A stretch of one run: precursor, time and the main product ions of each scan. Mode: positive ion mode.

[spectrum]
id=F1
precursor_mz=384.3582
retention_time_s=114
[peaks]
59.062 [79]
177.111 [4]
195.125 [10]
269.003 [3]
274.987 [2]
295.258 [2]
319.197 [8]
319.265 [3]
319.301 [11]
320.203 [24]
333.304 [21]
335.296 [15]
336.327 [11]
337.301 [3]
338.209 [20]
343.195 [6]
350.321 [5]
350.333 [5]
352.218 [2]
353.269 [3]
353.320 [5]
355.283 [100]
363.315 [88]
367.277 [3]
380.332 [11]
384.362 [38]

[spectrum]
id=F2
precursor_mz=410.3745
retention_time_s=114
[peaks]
59.063 [42]
71.087 [5]
85.102 [3]
149.022 [29]
152.078 [4]
161.131 [3]
163.071 [3]
167.036 [5]
195.034 [3]
195.122 [4]
195.136 [2]
257.252 [3]
266.181 [3]
269.001 [3]
307.296 [3]
319.295 [11]
320.197 [35]
333.302 [34]
335.294 [6]
336.318 [25]
338.210 [19]
343.192 [17]
349.314 [4]
350.327 [11]
355.246 [12]
355.282 [100]
355.308 [4]
360.986 [3]
363.312 [73]
380.222 [2]
380.327 [29]
380.364 [3]
384.181 [6]
384.225 [6]
384.358 [84]
410.376 [25]

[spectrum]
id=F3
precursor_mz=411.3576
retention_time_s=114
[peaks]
59.062 [10]
149.022 [3]
217.017 [100]
319.292 [3]
320.196 [3]
333.297 [3]
335.291 [3]
336.319 [4]
338.204 [3]
348.291 [2]
350.328 [3]
355.284 [16]
363.309 [14]
380.336 [3]
384.318 [2]
384.358 [11]

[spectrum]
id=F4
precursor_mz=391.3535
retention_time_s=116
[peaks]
59.063 [77]
145.099 [3]
149.023 [25]
151.094 [3]
167.034 [2]
175.149 [2]
193.158 [2]
195.034 [16]
196.040 [4]
197.038 [11]
209.156 [2]
209.185 [4]
214.955 [6]
229.191 [3]
235.210 [2]
237.222 [2]
239.090 [2]
250.994 [5]
269.005 [10]
277.017 [5]
289.289 [4]
301.291 [3]
317.287 [19]
319.164 [3]
319.193 [80]
319.233 [5]
319.300 [36]
334.243 [3]
335.296 [79]
337.206 [29]
352.195 [7]
352.243 [2]
352.278 [2]
352.324 [100]
373.064 [4]
391.358 [31]

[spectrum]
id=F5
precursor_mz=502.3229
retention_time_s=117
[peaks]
239.147 [4]
319.197 [3]
319.291 [2]
335.295 [3]
352.319 [3]
374.274 [6]
391.352 [3]
392.286 [13]
414.311 [4]
414.360 [23]
434.295 [6]
435.367 [6]
443.254 [15]
452.306 [17]
452.373 [100]
502.328 [32]

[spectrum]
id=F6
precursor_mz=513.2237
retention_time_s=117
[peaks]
104.107 [7]
105.112 [4]
184.073 [65]
185.075 [36]
186.077 [40]
187.080 [11]
195.034 [21]
232.986 [6]
250.984 [3]
250.998 [4]
260.112 [3]
269.004 [3]
319.197 [9]
329.295 [3]
337.204 [6]
355.290 [3]
374.272 [3]
391.355 [3]
392.284 [7]
414.357 [23]
434.296 [5]
435.372 [11]
439.317 [4]
441.995 [6]
443.255 [34]
452.309 [23]
452.373 [100]
453.307 [3]
459.254 [5]
479.229 [3]
493.347 [3]
494.352 [7]
495.349 [20]
502.330 [78]
502.386 [24]
513.224 [55]

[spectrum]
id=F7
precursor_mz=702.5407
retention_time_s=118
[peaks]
184.073 [3]
327.290 [7]
429.238 [2]
473.264 [72]
532.337 [100]
702.535 [11]

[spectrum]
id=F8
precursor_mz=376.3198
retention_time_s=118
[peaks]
146.875 [1]
180.067 [1]
184.853 [1]
195.035 [23]
234.995 [1]
268.945 [3]
274.976 [2]
275.251 [2]
286.968 [1]
292.990 [1]
311.000 [4]
315.991 [1]
318.289 [1]
329.010 [4]
335.044 [2]
335.169 [1]
336.297 [1]
336.328 [1]
353.044 [2]
369.892 [1]
371.054 [20]
371.229 [1]
371.258 [5]
376.319 [100]

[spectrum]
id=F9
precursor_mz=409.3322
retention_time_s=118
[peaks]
57.072 [5]
71.087 [6]
85.102 [3]
151.074 [9]
159.116 [2]
163.074 [3]
165.089 [11]
177.089 [10]
179.105 [6]
181.085 [3]
191.108 [4]
193.123 [2]
195.038 [9]
195.103 [3]
201.127 [3]
205.120 [2]
215.141 [3]
219.141 [4]
237.147 [3]
247.168 [3]
251.163 [3]
261.183 [3]
265.180 [4]
275.198 [3]
279.194 [4]
293.214 [5]
307.224 [3]
321.241 [4]
329.006 [4]
353.053 [3]
371.056 [14]
373.308 [3]
375.144 [3]
376.318 [100]
391.322 [4]
409.331 [60]

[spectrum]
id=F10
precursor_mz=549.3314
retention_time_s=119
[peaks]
104.106 [3]
184.073 [74]
185.078 [3]
195.035 [17]
196.037 [3]
327.287 [20]
327.307 [3]
433.266 [3]
456.293 [3]
489.234 [3]
490.239 [23]
492.315 [2]
492.344 [43]
493.277 [2]
508.745 [2]
510.355 [100]
515.382 [24]

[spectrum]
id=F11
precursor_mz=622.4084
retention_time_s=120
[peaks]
184.072 [56]
479.339 [2]
492.340 [5]
510.356 [56]
549.355 [3]
568.386 [2]
568.409 [3]
592.477 [3]
594.374 [100]
620.178 [4]
620.341 [4]
620.392 [35]
622.402 [61]

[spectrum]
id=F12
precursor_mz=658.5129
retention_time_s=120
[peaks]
184.073 [29]
510.360 [6]
586.314 [2]
594.377 [13]
617.179 [5]
620.392 [5]
622.402 [12]
646.278 [14]
646.406 [100]
658.512 [9]

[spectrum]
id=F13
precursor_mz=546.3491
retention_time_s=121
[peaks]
116.969 [4]
152.989 [2]
163.013 [2]
195.036 [100]
363.174 [3]
374.304 [86]
419.230 [3]
451.304 [4]
475.298 [2]
492.350 [48]
546.350 [20]

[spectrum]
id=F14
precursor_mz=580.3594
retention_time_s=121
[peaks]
184.073 [47]
195.036 [13]
374.304 [13]
433.203 [2]
489.240 [14]
492.275 [3]
492.342 [6]
522.349 [2]
530.364 [2]
546.352 [7]
548.309 [85]
548.370 [25]
580.360 [100]

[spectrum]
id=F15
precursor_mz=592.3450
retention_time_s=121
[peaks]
104.107 [3]
184.073 [39]
195.035 [2]
374.303 [4]
489.235 [7]
492.341 [4]
522.351 [4]
532.324 [3]
546.350 [3]
548.312 [39]
548.372 [14]
580.362 [100]
580.490 [2]
592.344 [41]

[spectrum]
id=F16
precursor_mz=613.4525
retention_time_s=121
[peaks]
184.076 [2]
433.201 [3]
463.218 [6]
489.231 [5]
492.277 [10]
532.330 [2]
548.258 [2]
548.304 [17]
580.361 [15]
592.346 [8]
608.323 [100]
613.457 [13]

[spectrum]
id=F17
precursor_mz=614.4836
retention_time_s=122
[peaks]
177.115 [2]
374.305 [3]
433.206 [5]
451.220 [3]
463.210 [4]
473.259 [5]
484.122 [2]
489.239 [4]
492.271 [9]
492.343 [2]
532.334 [12]
548.308 [19]
548.371 [4]
554.310 [3]
555.173 [4]
580.360 [14]
592.344 [19]
597.448 [6]
608.323 [100]
608.385 [9]
608.418 [2]
614.485 [44]

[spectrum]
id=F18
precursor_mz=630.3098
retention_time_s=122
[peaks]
203.009 [3]
262.085 [7]
327.295 [5]
415.252 [8]
433.202 [3]
451.228 [6]
463.211 [7]
473.264 [8]
489.231 [4]
492.276 [12]
511.249 [4]
527.202 [16]
529.256 [4]
532.341 [17]
548.307 [28]
548.368 [6]
554.307 [4]
555.173 [14]
580.362 [11]
580.387 [3]
592.341 [14]
597.453 [14]
597.478 [4]
608.277 [10]
608.322 [100]
608.399 [6]
612.302 [2]
613.172 [9]
613.314 [10]
613.456 [30]
614.182 [67]
614.325 [18]
614.352 [10]
614.375 [13]
614.483 [86]
630.305 [36]

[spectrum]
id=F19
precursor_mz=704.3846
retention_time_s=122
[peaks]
184.073 [20]
262.084 [3]
415.249 [3]
473.269 [5]
492.338 [3]
509.405 [2]
510.356 [100]
510.394 [2]
516.377 [4]
527.204 [11]
532.331 [12]
548.312 [5]
555.158 [4]
570.156 [2]
570.317 [2]
580.361 [7]
592.343 [7]
592.396 [3]
597.455 [3]
608.328 [33]
608.390 [4]
613.306 [4]
613.453 [10]
614.187 [25]
614.336 [5]
614.485 [21]
630.194 [2]
630.289 [5]
630.313 [11]
630.364 [3]
630.388 [5]
646.408 [4]
674.238 [2]
704.386 [22]

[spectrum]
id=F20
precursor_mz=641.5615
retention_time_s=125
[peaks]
59.064 [3]
184.074 [3]
240.099 [2]
506.362 [100]
565.494 [13]
583.503 [3]
641.559 [46]

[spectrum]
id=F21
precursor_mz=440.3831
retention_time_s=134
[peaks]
59.063 [24]
184.074 [7]
239.149 [13]
249.222 [6]
266.283 [5]
279.217 [39]
295.194 [5]
296.197 [8]
297.228 [39]
313.205 [18]
314.208 [33]
315.237 [36]
315.267 [6]
333.249 [95]
338.253 [7]
339.242 [10]
339.276 [8]
350.306 [96]
355.280 [7]
356.268 [8]
357.253 [11]
357.285 [14]
375.262 [18]
375.296 [15]
378.201 [18]
380.300 [27]
398.278 [6]
398.306 [7]
399.333 [8]
408.361 [37]
415.202 [6]
417.317 [6]
421.354 [84]
438.294 [25]
438.378 [47]
440.382 [100]

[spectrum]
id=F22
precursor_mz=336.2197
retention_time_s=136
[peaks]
195.035 [17]
215.105 [2]
237.084 [19]
263.238 [4]
280.262 [7]
295.195 [66]
313.205 [100]
319.300 [4]
331.218 [11]

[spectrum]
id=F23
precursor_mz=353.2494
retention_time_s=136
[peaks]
57.074 [3]
146.872 [2]
195.036 [6]
209.187 [3]
232.985 [6]
237.084 [11]
250.994 [4]
263.234 [4]
280.089 [3]
280.266 [5]
293.003 [5]
295.194 [32]
311.019 [6]
313.206 [100]
318.288 [3]
331.219 [14]
335.295 [2]
336.219 [3]
336.263 [2]
336.298 [30]
353.250 [7]

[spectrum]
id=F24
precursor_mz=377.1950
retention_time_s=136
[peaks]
146.873 [3]
148.889 [3]
195.038 [3]
237.084 [4]
250.994 [6]
256.966 [3]
263.241 [2]
269.003 [9]
274.978 [5]
280.261 [4]
292.999 [2]
295.195 [69]
311.016 [4]
312.224 [5]
313.206 [100]
327.218 [2]
331.217 [9]
333.228 [2]
336.224 [6]
336.299 [21]
353.245 [3]
353.325 [24]
355.255 [3]
377.197 [12]

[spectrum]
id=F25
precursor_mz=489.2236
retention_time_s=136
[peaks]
146.871 [2]
148.888 [5]
232.984 [11]
250.993 [7]
269.003 [6]
274.973 [3]
295.195 [32]
311.015 [3]
313.206 [100]
331.216 [12]
336.223 [5]
336.300 [10]
353.245 [4]
353.325 [10]
355.251 [5]
377.198 [9]
377.266 [23]
377.301 [9]
489.224 [45]

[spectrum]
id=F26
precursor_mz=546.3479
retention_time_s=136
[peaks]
184.073 [54]
195.035 [16]
313.204 [2]
341.305 [3]
487.282 [6]
489.223 [5]
506.361 [6]
524.373 [100]
546.352 [21]

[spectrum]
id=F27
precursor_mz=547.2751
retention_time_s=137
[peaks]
184.073 [17]
195.036 [27]
196.038 [2]
232.983 [6]
250.995 [4]
269.006 [3]
313.206 [3]
341.308 [9]
377.265 [2]
427.016 [2]
445.024 [5]
487.280 [13]
488.290 [4]
489.225 [30]
506.364 [6]
524.371 [100]

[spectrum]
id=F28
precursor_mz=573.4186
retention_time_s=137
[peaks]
146.875 [3]
184.072 [9]
195.036 [18]
196.041 [4]
250.996 [8]
269.003 [8]
295.202 [3]
341.304 [7]
342.925 [2]
427.007 [4]
445.031 [10]
453.187 [6]
463.041 [2]
471.191 [6]
487.031 [5]
487.054 [4]
487.275 [12]
488.288 [7]
489.222 [56]
505.184 [2]
506.291 [2]
506.362 [6]
507.247 [3]
513.129 [6]
524.371 [100]
524.434 [2]
530.454 [2]
546.338 [10]
546.361 [32]
546.404 [2]
547.278 [13]
547.358 [32]
547.485 [7]
573.414 [26]

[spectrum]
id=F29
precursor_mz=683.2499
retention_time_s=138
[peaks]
184.073 [16]
232.984 [3]
324.907 [5]
342.922 [3]
426.975 [3]
427.013 [48]
445.024 [39]
489.357 [6]
489.388 [4]
521.399 [3]
524.369 [5]
524.399 [2]
546.362 [3]
573.419 [3]
613.355 [9]
614.183 [7]
649.404 [7]
650.151 [2]
650.441 [100]
655.507 [4]
662.395 [6]
662.442 [44]
672.245 [3]
672.424 [85]
672.531 [27]
683.257 [66]

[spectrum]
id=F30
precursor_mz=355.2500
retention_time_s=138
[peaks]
55.060 [2]
59.064 [5]
59.070 [2]
69.071 [3]
81.071 [3]
95.086 [2]
147.115 [6]
151.146 [5]
152.106 [4]
161.130 [2]
163.144 [2]
179.177 [3]
245.230 [18]
245.252 [4]
261.258 [2]
263.237 [28]
263.260 [3]
295.194 [70]
296.197 [7]
313.205 [100]
313.228 [6]
314.212 [4]
331.213 [10]
337.272 [12]
337.286 [7]
337.307 [12]
338.309 [9]
355.253 [8]

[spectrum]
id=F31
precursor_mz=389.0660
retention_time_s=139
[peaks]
116.968 [10]
195.036 [100]
329.007 [3]
371.055 [22]
389.066 [5]

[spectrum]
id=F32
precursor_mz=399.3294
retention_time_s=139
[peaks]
195.036 [100]
199.073 [2]
299.164 [2]
329.007 [3]
338.967 [3]
371.055 [29]
389.066 [6]

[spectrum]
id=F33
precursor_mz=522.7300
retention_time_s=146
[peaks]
104.107 [15]
136.929 [12]
159.063 [61]
184.072 [73]
185.080 [8]
210.964 [17]
341.230 [11]
341.308 [28]
364.264 [28]
427.002 [12]
459.221 [19]
459.365 [13]
477.218 [33]
477.240 [100]
478.236 [13]
506.357 [34]
507.369 [20]
520.270 [7]

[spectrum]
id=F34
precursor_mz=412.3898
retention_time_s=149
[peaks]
59.063 [60]
217.018 [21]
218.021 [20]
311.016 [2]
371.227 [11]
376.320 [17]
412.391 [100]

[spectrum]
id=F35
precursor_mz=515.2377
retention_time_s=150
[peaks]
59.063 [1]
146.873 [2]
148.889 [3]
195.038 [1]
217.018 [3]
218.020 [3]
232.984 [7]
250.994 [10]
269.005 [15]
287.015 [2]
308.259 [1]
311.048 [1]
319.191 [1]
321.210 [3]
337.205 [1]
339.224 [1]
371.227 [3]
376.319 [3]
385.292 [3]
395.124 [1]
412.047 [1]
412.266 [1]
412.295 [4]
412.390 [24]
413.133 [1]
457.103 [1]
469.370 [1]
473.165 [1]
497.346 [1]
515.241 [100]

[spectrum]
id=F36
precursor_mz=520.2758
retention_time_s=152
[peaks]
136.932 [2]
310.312 [9]
341.307 [84]
421.275 [6]
459.217 [8]
464.316 [28]
477.232 [23]
479.201 [15]
482.326 [100]
497.210 [3]
520.276 [42]

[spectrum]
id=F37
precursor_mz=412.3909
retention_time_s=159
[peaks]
59.063 [100]
319.302 [4]
336.327 [5]
354.336 [12]
376.320 [53]
412.391 [87]

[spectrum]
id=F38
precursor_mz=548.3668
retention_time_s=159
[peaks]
195.036 [56]
336.329 [2]
354.334 [6]
376.318 [30]
412.389 [100]
548.368 [7]

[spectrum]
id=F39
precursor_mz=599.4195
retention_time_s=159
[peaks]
59.062 [6]
195.036 [84]
336.325 [4]
337.323 [2]
354.336 [8]
371.279 [2]
376.321 [30]
411.305 [7]
412.353 [3]
412.390 [100]
446.027 [3]
548.358 [22]
599.423 [26]

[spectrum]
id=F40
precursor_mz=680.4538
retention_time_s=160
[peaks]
184.073 [7]
525.180 [7]
581.243 [31]
637.308 [47]
654.331 [6]
659.288 [100]

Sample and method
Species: Rattus norvegicus
Study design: Rats received bilateral rotator cuff tears of the supraspinatus muscle. Muscle lipidomes were profiled at 0, 10, 30 and 60 days after surgery to follow changes over time.
Preparation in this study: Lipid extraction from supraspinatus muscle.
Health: rotator cuff tear
Setting: left shoulder
Material: supraspinatus muscle
Time: 30 days after surgery
Title: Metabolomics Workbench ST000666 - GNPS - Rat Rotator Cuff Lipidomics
